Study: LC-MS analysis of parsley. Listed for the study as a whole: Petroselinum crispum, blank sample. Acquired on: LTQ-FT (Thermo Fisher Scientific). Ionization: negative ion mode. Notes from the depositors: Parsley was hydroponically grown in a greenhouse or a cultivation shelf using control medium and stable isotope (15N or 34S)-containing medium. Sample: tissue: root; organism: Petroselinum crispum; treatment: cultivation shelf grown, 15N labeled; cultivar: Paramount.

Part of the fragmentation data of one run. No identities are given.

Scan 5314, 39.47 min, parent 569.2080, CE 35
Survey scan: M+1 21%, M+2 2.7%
417.331 = 58, 419.475 = 58, 525.312 = 1000, 551.336 = 97

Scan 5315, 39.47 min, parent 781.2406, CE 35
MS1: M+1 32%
533.242 = 1000, 579.084 = 48, 582.804 = 69, 601.381 = 40, 619.154 = 44, 695.309 = 377, 696.585 = 122, 697.544 = 162, 708.481 = 45, 734.271 = 68, 735.876 = 54, 737.327 = 243, 737.991 = 53, 763.452 = 88

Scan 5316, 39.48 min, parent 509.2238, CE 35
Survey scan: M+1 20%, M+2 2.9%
333.172 = 42, 462.551 = 112, 463.293 = 1000, 465.238 = 71, 491.258 = 53

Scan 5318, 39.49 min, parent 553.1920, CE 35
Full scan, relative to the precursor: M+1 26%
327.138 = 157, 375.066 = 1000

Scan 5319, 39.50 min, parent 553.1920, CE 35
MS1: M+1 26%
192.983 = 49, 195.128 = 50, 328.286 = 255, 375.082 = 299, 376.143 = 1000, 507.700 = 63, 510.263 = 42

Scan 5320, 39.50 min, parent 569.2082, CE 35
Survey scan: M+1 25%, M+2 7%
407.439 = 45, 439.719 = 41, 489.292 = 67, 509.390 = 100, 525.449 = 1000, 527.540 = 102, 551.340 = 130

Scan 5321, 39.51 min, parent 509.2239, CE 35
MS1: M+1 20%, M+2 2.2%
463.353 = 1000, 491.267 = 48

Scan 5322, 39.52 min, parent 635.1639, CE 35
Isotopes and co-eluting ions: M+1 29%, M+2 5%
413.177 = 1000, 431.271 = 399, 513.218 = 882, 589.286 = 50

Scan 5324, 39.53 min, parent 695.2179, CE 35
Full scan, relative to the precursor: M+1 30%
297.228 = 47, 309.252 = 395, 312.224 = 81, 324.171 = 313, 327.171 = 882, 339.167 = 1000

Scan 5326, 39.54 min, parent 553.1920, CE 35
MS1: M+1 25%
327.166 = 70, 328.314 = 161, 375.075 = 373, 376.055 = 1000, 507.502 = 56

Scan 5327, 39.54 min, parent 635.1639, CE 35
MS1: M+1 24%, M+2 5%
413.191 = 967, 431.183 = 454, 513.196 = 1000, 591.455 = 52

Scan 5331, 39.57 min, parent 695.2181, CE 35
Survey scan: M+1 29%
297.073 = 75, 309.199 = 364, 310.261 = 70, 312.189 = 86, 324.168 = 276, 325.151 = 76, 327.187 = 885, 328.156 = 173, 337.193 = 42, 339.164 = 1000, 340.223 = 216

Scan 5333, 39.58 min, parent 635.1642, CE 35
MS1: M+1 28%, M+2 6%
413.253 = 1000, 431.170 = 399, 513.148 = 834, 589.423 = 95

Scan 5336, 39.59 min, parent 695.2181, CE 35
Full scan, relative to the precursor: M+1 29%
297.171 = 70, 309.114 = 388, 312.235 = 68, 324.111 = 285, 327.179 = 861, 337.184 = 49, 339.235 = 1000

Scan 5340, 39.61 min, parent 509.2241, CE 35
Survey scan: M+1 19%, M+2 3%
463.315 = 1000

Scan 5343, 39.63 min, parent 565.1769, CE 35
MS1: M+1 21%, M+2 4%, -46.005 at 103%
179.067 = 191, 227.288 = 169, 270.242 = 396, 271.104 = 196, 286.859 = 509, 323.060 = 328, 343.207 = 56, 371.412 = 140, 383.398 = 174, 389.472 = 161, 395.304 = 98, 400.044 = 187, 402.390 = 427, 403.877 = 193, 409.312 = 118, 431.408 = 229, 433.171 = 59, 435.254 = 126, 485.291 = 261, 521.342 = 1000, 523.317 = 163, 545.451 = 249, 547.503 = 643, 549.987 = 75

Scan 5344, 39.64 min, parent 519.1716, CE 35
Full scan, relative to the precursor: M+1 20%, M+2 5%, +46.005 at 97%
166.957 = 744, 339.238 = 161, 357.167 = 1000

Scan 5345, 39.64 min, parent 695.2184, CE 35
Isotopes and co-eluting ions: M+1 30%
294.260 = 47, 297.326 = 49, 309.190 = 375, 310.211 = 83, 312.226 = 73, 324.152 = 264, 325.228 = 80, 327.195 = 897, 328.231 = 221, 337.234 = 44, 339.166 = 1000, 340.178 = 256, 357.124 = 48

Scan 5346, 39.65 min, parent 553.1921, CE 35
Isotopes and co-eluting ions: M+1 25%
327.259 = 94, 328.259 = 106, 329.220 = 134, 375.113 = 421, 376.164 = 500, 377.203 = 1000, 379.348 = 537, 457.152 = 82, 508.856 = 53, 519.250 = 146, 537.189 = 49

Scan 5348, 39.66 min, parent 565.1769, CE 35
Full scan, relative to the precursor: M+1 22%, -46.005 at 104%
218.987 = 88, 235.018 = 96, 271.174 = 106, 276.935 = 60, 310.284 = 76, 342.674 = 55, 364.717 = 65, 381.194 = 234, 389.313 = 674, 403.052 = 335, 405.240 = 101, 419.459 = 158, 443.986 = 111, 485.285 = 460, 490.729 = 157, 503.283 = 266, 519.319 = 226, 521.533 = 239, 522.579 = 90, 546.632 = 122, 547.380 = 1000

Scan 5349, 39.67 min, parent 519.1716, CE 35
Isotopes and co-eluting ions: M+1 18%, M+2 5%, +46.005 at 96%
151.905 = 59, 167.056 = 777, 339.285 = 173, 357.169 = 1000

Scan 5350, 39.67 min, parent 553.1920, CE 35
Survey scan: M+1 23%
327.155 = 96, 328.196 = 90, 329.230 = 160, 375.100 = 443, 376.060 = 435, 377.104 = 1000, 379.399 = 213, 508.520 = 99, 519.362 = 108

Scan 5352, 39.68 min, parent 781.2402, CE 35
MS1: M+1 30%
261.004 = 65, 273.072 = 61, 338.214 = 42, 413.309 = 68, 477.203 = 90, 531.311 = 58, 533.324 = 1000, 559.256 = 66, 582.990 = 89, 584.074 = 80, 619.407 = 62, 631.288 = 94, 693.336 = 98, 699.284 = 53, 705.774 = 118, 709.036 = 48, 735.248 = 305, 737.323 = 601, 744.413 = 41, 750.824 = 61, 763.236 = 183

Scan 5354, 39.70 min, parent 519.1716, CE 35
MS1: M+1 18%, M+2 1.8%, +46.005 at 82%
166.981 = 806, 339.274 = 127, 357.272 = 1000

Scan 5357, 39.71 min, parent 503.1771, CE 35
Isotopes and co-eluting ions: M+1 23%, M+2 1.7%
161.087 = 242, 178.895 = 357, 192.887 = 78, 203.034 = 49, 221.152 = 409, 245.095 = 65, 262.877 = 414, 310.189 = 77, 327.233 = 135, 341.160 = 84, 383.261 = 283, 399.278 = 85, 441.300 = 107, 445.235 = 1000, 459.215 = 121, 472.762 = 50, 485.158 = 241

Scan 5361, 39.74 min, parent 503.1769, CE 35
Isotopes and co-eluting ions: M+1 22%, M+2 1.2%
148.986 = 53, 161.124 = 317, 175.009 = 42, 178.992 = 949, 189.097 = 64, 193.158 = 149, 221.120 = 535, 235.020 = 75, 245.000 = 85, 262.278 = 67, 262.995 = 616, 309.198 = 216, 310.207 = 140, 311.039 = 78, 322.950 = 63, 327.183 = 376, 337.352 = 136, 341.330 = 103, 383.294 = 564, 397.251 = 47, 398.342 = 69, 399.219 = 48, 423.307 = 51, 441.193 = 211, 445.321 = 1000, 459.318 = 391, 473.355 = 84, 485.357 = 440

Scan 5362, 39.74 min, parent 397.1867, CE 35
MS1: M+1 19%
335.242 = 1000, 353.260 = 44, 379.266 = 869

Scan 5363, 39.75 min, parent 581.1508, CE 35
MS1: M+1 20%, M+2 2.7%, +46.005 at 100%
413.203 = 1000, 414.189 = 327

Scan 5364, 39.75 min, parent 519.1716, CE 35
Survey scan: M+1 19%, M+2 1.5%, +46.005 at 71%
151.997 = 52, 160.949 = 41, 166.947 = 972, 168.111 = 273, 339.302 = 122, 340.136 = 94, 357.196 = 730, 358.191 = 1000

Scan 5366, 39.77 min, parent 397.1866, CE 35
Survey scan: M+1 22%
335.236 = 1000, 353.293 = 44, 361.314 = 44, 379.255 = 842

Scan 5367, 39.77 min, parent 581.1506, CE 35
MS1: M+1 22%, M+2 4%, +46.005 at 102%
413.187 = 1000, 414.226 = 346

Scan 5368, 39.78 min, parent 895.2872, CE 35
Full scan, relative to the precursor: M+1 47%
258.910 = 232, 274.999 = 125, 309.236 = 316, 311.109 = 261, 387.188 = 156, 433.046 = 248, 452.943 = 173, 503.045 = 231, 508.504 = 126, 509.313 = 244, 519.350 = 157, 532.092 = 253, 543.202 = 100, 550.883 = 172, 553.340 = 384, 583.085 = 231, 601.314 = 133, 607.223 = 146, 619.296 = 415, 637.708 = 129, 655.253 = 209, 687.533 = 113, 698.455 = 155, 699.349 = 134, 728.136 = 589, 733.575 = 545, 764.278 = 206, 765.611 = 849, 804.650 = 114, 807.357 = 318, 809.911 = 145, 833.626 = 265, 835.558 = 313, 851.266 = 402, 870.810 = 452, 877.203 = 1000

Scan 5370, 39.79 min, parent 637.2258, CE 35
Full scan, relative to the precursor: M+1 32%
243.020 = 42, 268.244 = 59, 301.169 = 195, 373.300 = 46, 389.290 = 41, 413.201 = 995, 414.209 = 707, 415.269 = 1000, 431.178 = 638, 432.251 = 58, 433.387 = 178, 435.886 = 44, 471.016 = 89, 499.293 = 46, 513.184 = 687, 514.198 = 367, 515.234 = 1000, 517.503 = 74, 549.330 = 115, 575.561 = 119, 591.332 = 67, 593.128 = 455, 604.634 = 172, 606.998 = 78, 609.378 = 45, 619.570 = 104

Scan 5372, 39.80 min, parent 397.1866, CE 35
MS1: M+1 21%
335.252 = 1000, 353.347 = 51, 361.307 = 65, 379.228 = 853

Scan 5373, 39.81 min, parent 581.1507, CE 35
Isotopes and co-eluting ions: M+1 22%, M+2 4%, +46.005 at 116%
413.225 = 1000, 414.262 = 377

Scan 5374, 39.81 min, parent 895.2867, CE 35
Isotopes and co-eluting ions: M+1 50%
275.167 = 146, 307.052 = 85, 309.216 = 84, 345.092 = 128, 355.300 = 84, 361.213 = 214, 449.302 = 58, 463.204 = 137, 509.477 = 47, 521.273 = 44, 523.385 = 52, 557.141 = 96, 601.287 = 108, 613.200 = 51, 618.389 = 99, 619.432 = 447, 629.522 = 80, 667.317 = 131, 672.164 = 81, 680.502 = 55, 687.587 = 244, 689.193 = 153, 698.562 = 47, 718.749 = 105, 730.407 = 88, 765.167 = 1000, 792.743 = 237, 807.378 = 55, 831.646 = 154, 832.753 = 83, 850.385 = 150, 851.372 = 217, 856.361 = 84, 864.381 = 79, 871.648 = 244, 872.525 = 55

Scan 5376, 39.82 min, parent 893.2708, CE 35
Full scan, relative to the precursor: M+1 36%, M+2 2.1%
287.187 = 206, 288.858 = 75, 311.146 = 153, 341.094 = 159, 399.350 = 234, 431.325 = 227, 433.460 = 92, 441.101 = 188, 452.172 = 132, 494.029 = 115, 507.463 = 477, 511.609 = 71, 514.980 = 99, 525.570 = 148, 556.616 = 112, 575.319 = 228, 601.253 = 239, 617.287 = 454, 619.418 = 69, 663.377 = 115, 692.261 = 126, 730.115 = 89, 731.333 = 1000, 756.868 = 109, 761.247 = 301, 769.295 = 161, 787.556 = 166, 811.546 = 736, 831.021 = 162, 848.807 = 728, 849.458 = 247, 856.893 = 86, 871.565 = 314, 873.598 = 458, 874.421 = 393, 875.393 = 371

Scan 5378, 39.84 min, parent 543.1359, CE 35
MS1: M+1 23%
496.773 = 45, 499.326 = 1000, 525.378 = 52

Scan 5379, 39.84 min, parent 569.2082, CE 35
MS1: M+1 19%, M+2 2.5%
243.116 = 46, 260.230 = 57, 275.059 = 86, 344.846 = 159, 355.197 = 90, 375.197 = 52, 392.223 = 54, 431.415 = 108, 442.118 = 48, 505.256 = 140, 509.392 = 167, 523.285 = 223, 525.492 = 1000, 533.218 = 121, 551.258 = 177

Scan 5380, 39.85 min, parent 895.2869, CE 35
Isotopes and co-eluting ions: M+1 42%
273.238 = 80, 309.229 = 56, 467.192 = 75, 495.138 = 189, 537.218 = 78, 546.629 = 159, 563.225 = 312, 569.249 = 97, 587.092 = 241, 597.202 = 192, 601.581 = 299, 619.502 = 109, 629.159 = 156, 633.465 = 119, 635.680 = 111, 647.764 = 89, 657.048 = 86, 681.482 = 360, 687.348 = 396, 733.232 = 142, 764.489 = 703, 765.332 = 669, 766.623 = 114, 772.473 = 181, 791.106 = 59, 799.407 = 82, 801.196 = 170, 833.574 = 220, 835.177 = 88, 845.907 = 148, 847.008 = 79, 851.250 = 1000, 858.238 = 56, 874.136 = 63, 876.407 = 394, 877.353 = 501
